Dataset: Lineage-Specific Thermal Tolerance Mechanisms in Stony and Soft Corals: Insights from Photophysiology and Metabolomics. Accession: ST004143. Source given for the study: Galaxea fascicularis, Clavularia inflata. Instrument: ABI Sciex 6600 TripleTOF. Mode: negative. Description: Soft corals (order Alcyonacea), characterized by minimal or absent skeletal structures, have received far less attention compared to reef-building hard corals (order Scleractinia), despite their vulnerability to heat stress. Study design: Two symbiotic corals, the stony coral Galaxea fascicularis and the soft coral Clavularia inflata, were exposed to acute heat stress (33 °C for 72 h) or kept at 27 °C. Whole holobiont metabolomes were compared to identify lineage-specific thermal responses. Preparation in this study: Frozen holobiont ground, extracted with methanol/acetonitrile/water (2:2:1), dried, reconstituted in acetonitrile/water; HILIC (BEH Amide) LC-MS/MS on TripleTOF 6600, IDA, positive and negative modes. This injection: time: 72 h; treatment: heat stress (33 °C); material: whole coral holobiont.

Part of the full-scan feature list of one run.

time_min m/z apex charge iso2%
0.35 287.050 3.3e6 - -
0.35 503.155 3.1e6 - -
0.35 539.131 3.1e6 - -
0.35 443.002 2.8e6 - -
0.35 676.883 2.7e6 - -
0.35 708.864 2.0e6 - -
0.35 269.062 1.9e6 - -
0.35 489.203 1.8e6 - -
0.35 674.886 1.6e6 - -
0.35 490.979 1.5e6 - -
0.35 427.253 1.3e6 - -
0.36 505.171 1.0e7 - -
0.36 302.065 8.8e6 - -
0.36 301.066 8.3e6 - -
0.36 190.885 8.3e6 - -
0.36 270.070 7.3e6 - -
0.36 248.973 4.1e6 - -
0.36 284.085 3.9e6 - -
0.36 507.167 3.6e6 - -
0.36 266.097 2.6e6 - -
0.36 461.274 2.2e6 - -
0.36 305.179 2.2e6 - -
0.36 96.960 1.8e6 - -
0.38 277.054 1.0e7 - -
0.38 471.016 9.4e6 - -
0.38 469.018 6.9e6 - -
0.38 537.489 6.8e6 - -
0.38 473.013 5.1e6 - -
0.38 326.883 4.8e6 - -
0.38 280.895 4.7e6 - -
0.38 278.897 4.3e6 - -
0.38 252.082 3.8e6 - -
0.38 248.109 2.7e6 - -
0.38 285.084 2.7e6 - -
0.39 121.030 6.2e6 - -
0.39 299.179 5.8e6 - -
0.39 202.982 3.9e6 - -
0.39 391.253 3.1e6 - -
0.40 307.065 9.4e6 - -
0.40 367.195 6.8e6 - -
0.40 253.090 3.5e6 - -
0.40 544.424 2.3e6 - -
0.41 381.232 1.0e7 - -
0.41 505.300 9.5e6 - -
0.41 473.283 9.0e6 - -
0.41 271.137 7.9e6 - -
0.41 280.913 7.7e6 - -
0.41 547.404 6.1e6 - -
0.41 591.301 6.0e6 - -
0.41 184.062 5.3e6 - -
0.41 380.154 5.0e6 - -
0.41 203.012 4.5e6 - -
0.41 541.287 3.9e6 - -
0.41 276.140 3.1e6 - -
0.42 140.035 1.0e7 - -
0.42 246.992 9.8e6 - -
0.42 593.259 7.3e6 - -
0.42 198.840 6.8e6 - -
0.42 521.295 5.4e6 1 -
0.42 263.023 5.2e6 - -
0.42 509.295 4.4e6 - -
0.42 222.884 4.1e6 - -
0.42 589.415 4.1e6 - -
0.42 291.018 3.6e6 - -
0.42 279.099 3.1e6 - -
0.42 79.956 3.0e6 - -
0.42 405.982 2.2e6 - -
0.42 525.326 2.1e6 - -
0.42 263.132 1.9e6 - -
0.42 326.918 1.4e6 - -
0.43 203.083 9.6e6 - -
0.43 226.830 5.2e6 - -
0.43 215.002 4.9e6 - -
0.43 152.035 4.7e6 - -
0.43 373.141 4.2e6 - -
0.43 288.778 4.2e6 - -
0.43 274.987 4.1e6 - -
0.43 258.008 2.7e6 - -
0.44 220.887 9.2e6 - -
0.44 523.311 7.7e6 1 -
0.44 183.012 7.7e6 - -
0.44 349.206 7.2e6 - -
0.44 275.023 6.8e6 - -
0.44 506.223 5.8e6 - -
0.44 278.849 5.1e6 - -
0.44 606.449 5.1e6 - -
0.44 234.077 3.8e6 - -
0.44 275.104 3.6e6 - -
0.44 193.007 3.5e6 - -
0.44 261.088 3.2e6 - -
0.44 441.253 2.9e6 - -
0.44 413.136 2.7e6 - -
0.44 122.958 2.5e6 - -
0.44 485.281 2.0e6 - -
0.45 509.331 9.4e6 1 -
0.45 233.057 7.7e6 - -
0.45 220.062 7.0e6 - -
0.45 327.954 6.8e6 - -
0.45 564.228 6.4e6 - -
0.45 277.111 5.9e6 - -
